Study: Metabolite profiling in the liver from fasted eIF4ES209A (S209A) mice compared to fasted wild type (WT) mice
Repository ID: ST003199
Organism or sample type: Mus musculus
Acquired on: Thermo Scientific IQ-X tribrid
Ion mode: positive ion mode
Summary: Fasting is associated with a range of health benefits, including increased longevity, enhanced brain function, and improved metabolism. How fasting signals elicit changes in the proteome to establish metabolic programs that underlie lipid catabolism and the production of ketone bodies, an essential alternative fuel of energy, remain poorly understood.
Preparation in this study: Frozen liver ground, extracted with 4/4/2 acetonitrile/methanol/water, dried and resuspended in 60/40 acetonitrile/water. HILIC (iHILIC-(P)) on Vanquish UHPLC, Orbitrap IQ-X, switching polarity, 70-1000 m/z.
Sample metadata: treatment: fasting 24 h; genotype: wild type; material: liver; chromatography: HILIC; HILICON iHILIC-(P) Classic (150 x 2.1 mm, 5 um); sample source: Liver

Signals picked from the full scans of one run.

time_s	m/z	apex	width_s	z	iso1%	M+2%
312	688.156	2.6e6	9	1	25	9
314	132.102	3.4e7	8	1	6	-
314	86.096	1.2e7	8	1	5	-
314	157.061	1.5e6	9	1	6	-
317	218.114	2.1e6	9	1	8	-
317	201.087	2.0e6	9	1	9	-
318	295.129	6.3e5	8	1	15	-
320	150.058	2.4e7	9	1	5	5
320	139.050	5.2e6	11	1	6	-
320	133.032	4.7e6	9	1	5	4
320	104.053	2.0e6	9	1	3	4
320	130.086	1.6e6	11	1	5	-
320	218.139	7.3e5	9	1	11	-
322	318.191	5.9e5	11	1	16	-
322	250.051	5.9e5	28	1	9	11
323	234.077	1.1e6	17	1	8	5
325	316.176	4.3e6	9	1	16	2
325	173.129	6.1e5	8	1	6	-
326	248.149	3.3e7	9	1	13	1
326	144.982	7.2e5	19	1	4	41
329	171.113	2.3e6	74	-	-	-
329	124.087	8.5e5	9	-	-	-
329	176.128	6.3e5	8	1	7	-
329	268.104	5.5e5	51	1	10	-
331	159.092	5.0e5	11	-	-	-
332	205.097	9.8e6	9	1	11	-
332	188.071	5.6e6	9	1	10	-
332	127.050	8.6e5	5	1	7	-
334	177.087	5.0e5	9	1	7	-
334	261.145	4.6e5	8	1	12	-
336	138.055	4.7e7	9	1	8	-
336	173.092	6.0e5	9	1	7	-
337	112.051	1.5e6	9	1	4	-
339	244.093	8.9e5	11	1	10	-
339	166.086	5.3e5	9	1	8	-
340	360.202	1.5e6	16	1	17	2
342	188.128	6.4e5	9	1	9	-
343	104.071	4.4e7	9	1	0	-
343	105.074	2.1e6	9	1	1	-
343	218.114	2.1e6	9	1	8	10
